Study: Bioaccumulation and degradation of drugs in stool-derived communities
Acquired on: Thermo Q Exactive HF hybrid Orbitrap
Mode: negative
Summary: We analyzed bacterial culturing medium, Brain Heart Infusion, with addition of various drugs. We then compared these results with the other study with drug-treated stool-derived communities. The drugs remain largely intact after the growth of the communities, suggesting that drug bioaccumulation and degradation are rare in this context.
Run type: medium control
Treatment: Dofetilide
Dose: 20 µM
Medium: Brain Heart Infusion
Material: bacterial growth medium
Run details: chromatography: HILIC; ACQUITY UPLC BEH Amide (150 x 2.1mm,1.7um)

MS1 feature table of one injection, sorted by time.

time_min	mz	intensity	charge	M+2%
0.52	248.129	2.5e5	-	-
0.52	231.160	2.5e5	-	-
0.52	311.169	1.5e5	-	-
0.52	331.133	1.4e5	-	-
0.52	341.135	1.3e5	-	-
0.53	128.948	1.0e6	-	-
0.53	343.049	9.0e5	-	-
0.53	157.050	6.2e5	-	-
0.53	255.171	5.8e5	-	-
0.53	163.039	4.6e5	-	-
0.53	244.098	4.5e5	-	-
0.53	124.040	4.2e5	-	-
0.53	194.996	4.2e5	-	-
0.53	370.068	3.9e5	-	-
0.53	269.114	3.8e5	-	-
0.53	178.050	3.6e5	-	-
0.53	232.101	2.7e5	-	-
0.53	269.187	2.6e5	-	-
0.53	256.119	2.5e5	-	-
0.53	267.135	2.1e5	-	-
0.53	213.993	1.9e5	-	-
0.53	181.061	1.7e5	-	-
0.53	79.956	1.5e5	-	-
0.53	211.108	1.4e5	-	-
0.53	179.071	1.3e5	-	-
0.54	187.097	1.5e6	-	-
0.54	354.240	7.2e5	1	-
0.54	230.082	5.4e5	-	-
0.54	152.035	5.2e5	-	-
0.54	199.058	4.5e5	-	-
0.54	235.926	4.0e5	-	-
0.54	259.191	3.9e5	-	-
0.54	93.034	3.9e5	-	-
0.54	391.034	3.7e5	-	-
0.54	230.996	3.6e5	-	-
0.54	143.034	2.8e5	-	-
0.54	253.002	2.8e5	-	-
0.54	119.975	2.8e5	-	-
0.54	396.214	2.7e5	-	-
0.54	253.119	2.6e5	-	-
0.54	272.114	2.2e5	-	-
0.54	388.224	1.8e5	-	-
0.54	230.140	1.6e5	-	-
0.54	157.067	1.6e5	-	-
0.54	309.044	1.6e5	-	-
0.54	207.931	1.3e5	-	-
0.54	129.018	1.3e6	-	-
0.54	225.124	7.5e5	1	-
0.54	139.003	7.2e5	-	-
0.54	110.024	5.2e5	-	-
0.54	177.040	4.6e5	-	-
0.54	214.072	4.1e5	-	-
0.54	512.147	3.2e5	-	-
0.54	273.125	2.8e5	-	-
0.54	182.045	2.5e5	-	-
0.54	297.145	2.4e5	-	-
0.54	194.045	2.3e5	-	-
0.54	292.119	2.3e5	-	-
0.54	271.999	2.2e5	-	-
0.54	302.140	2.0e5	-	-
0.54	242.103	1.9e5	-	-
0.54	464.163	1.5e5	-	-
0.54	114.092	1.5e5	-	-
0.54	196.097	1.4e5	-	-
0.54	355.091	1.4e5	-	-
0.55	238.108	1.4e6	1	-
0.55	224.093	5.2e5	-	-
0.55	355.128	4.0e5	-	-
0.55	283.130	4.0e5	-	-
0.55	188.897	3.5e5	-	-
0.55	113.006	3.2e5	-	-
0.55	329.233	2.9e5	-	-
0.55	358.166	2.5e5	-	-
0.55	299.198	2.4e5	-	-
0.55	190.894	2.0e5	-	-
0.55	99.044	1.6e5	-	-
0.55	239.104	1.5e5	-	-
0.55	466.160	1.5e5	-	-
0.56	153.066	1.4e6	1	-
0.56	126.019	8.4e5	-	-
0.56	173.081	5.9e5	-	-
0.56	309.146	3.2e5	-	-
0.56	299.919	3.0e5	-	-
0.56	340.224	2.7e5	-	-
0.56	241.156	2.7e5	-	-
0.56	254.103	2.1e5	-	-
0.56	289.156	1.9e5	-	-
0.56	143.071	1.9e5	-	-
0.56	252.948	1.7e5	-	-
0.56	139.006	1.6e5	-	-
0.56	266.016	1.3e5	-	-
0.56	357.125	1.3e5	-	-
0.56	202.929	1.3e5	-	-
0.56	188.986	1.3e5	-	-
0.56	245.093	1.3e5	-	-
0.56	242.013	7.8e5	-	-
0.56	330.135	6.3e5	-	-
0.56	71.013	3.5e5	-	-
0.56	164.986	2.3e5	-	-
0.56	315.099	2.0e5	-	-
0.56	322.177	1.9e5	-	-
0.56	329.172	1.7e5	-	-
0.56	396.250	1.6e5	-	-
0.56	274.109	1.6e5	-	-
0.56	319.166	1.5e5	-	-
0.56	179.046	1.3e5	-	-
0.57	95.024	8.7e5	-	-
0.57	271.130	8.5e5	1	-
0.57	285.182	7.1e5	1	-
0.57	250.108	5.8e5	1	-
0.57	182.009	5.7e5	-	-
0.57	317.172	2.7e5	-	-
0.57	437.291	2.0e5	-	-
0.57	309.124	1.9e5	-	-
0.57	352.188	1.8e5	-	-
0.57	109.040	1.8e5	-	-
0.57	208.061	1.6e5	-	-
0.57	278.140	1.5e5	-	-
0.57	94.029	1.4e5	-	-
0.57	385.160	1.4e5	-	-
0.58	271.166	9.5e5	1	-
0.58	228.124	7.8e5	1	-
0.58	153.030	7.5e5	-	-
0.58	167.034	7.4e5	-	-
0.58	216.980	6.2e5	-	-
0.58	185.042	3.9e5	-	-
0.58	275.140	3.8e5	-	-
0.58	273.088	3.1e5	-	-
0.58	257.984	3.0e5	-	-
0.58	138.019	2.7e5	-	-
0.58	274.093	2.5e5	-	-
0.58	147.044	2.5e5	-	-
0.58	249.008	2.2e5	-	-
0.58	321.148	1.7e5	-	-
0.58	341.111	1.6e5	-	-
0.58	292.130	1.3e5	-	-
0.59	174.059	3.9e5	-	-
0.59	143.051	2.4e5	-	-
0.59	199.978	1.7e5	-	-
0.59	227.092	1.3e5	-	-
0.59	159.066	4.7e5	-	-
0.59	205.073	4.4e5	-	-
0.59	184.043	2.3e5	-	-
0.59	305.151	1.8e5	-	-
0.59	245.007	1.6e5	-	-
0.59	301.091	1.5e5	-	-
0.59	289.974	1.3e5	-	-
0.60	260.970	8.9e5	-	-
0.60	229.033	7.8e5	-	-
0.60	323.098	6.6e5	-	-
0.60	279.108	3.7e5	-	-
0.60	244.029	3.3e5	-	-
0.60	207.051	3.1e5	-	-
0.60	199.072	2.6e5	-	-
0.60	333.028	2.4e5	-	-
0.60	326.209	1.4e5	-	-
0.60	71.049	1.3e5	-	-
0.61	117.031	7.5e5	-	-
0.61	220.098	6.6e5	1	-
0.61	228.033	5.0e5	-	-
0.61	295.085	3.7e5	-	-
0.61	301.974	3.0e5	-	-
0.61	127.000	2.5e5	-	-
0.61	377.017	2.4e5	-	-
0.61	262.108	2.3e5	-	-
0.61	334.151	2.0e5	-	-
0.61	278.103	1.6e5	-	-
0.61	186.023	1.3e6	1	-
0.61	305.114	1.2e6	1	-
0.61	142.032	1.2e6	-	-
0.61	257.114	7.0e5	1	-
0.61	78.985	5.5e5	-	-
0.61	249.153	3.7e5	-	-
0.61	198.077	3.6e5	-	-
0.61	202.072	3.0e5	-	-
0.61	128.071	2.7e5	-	-
0.61	123.019	2.7e5	-	-
0.61	451.293	2.7e5	-	-
0.61	204.070	2.6e5	-	-
0.61	108.045	2.5e5	-	-
0.61	339.156	2.3e5	-	-
0.61	421.162	2.1e5	-	-
0.61	227.104	1.8e5	-	-
0.61	295.130	1.8e5	-	-
0.61	175.097	1.7e5	-	-
0.61	250.941	1.6e5	-	-
0.61	303.138	1.6e5	-	-
0.61	290.161	1.4e5	-	-
0.61	297.083	1.3e5	-	-
0.62	257.151	1.2e6	1	-
0.62	202.964	5.2e5	-	-
0.62	303.156	4.5e5	-	-
0.62	171.027	4.5e5	-	-
0.62	206.996	3.6e5	-	-
0.62	245.097	3.0e5	-	-
0.62	212.038	2.7e5	-	-
0.62	240.085	2.7e5	-	-
0.62	283.166	2.6e5	-	-
0.62	185.962	2.4e5	-	-
0.62	331.178	2.0e5	-	-
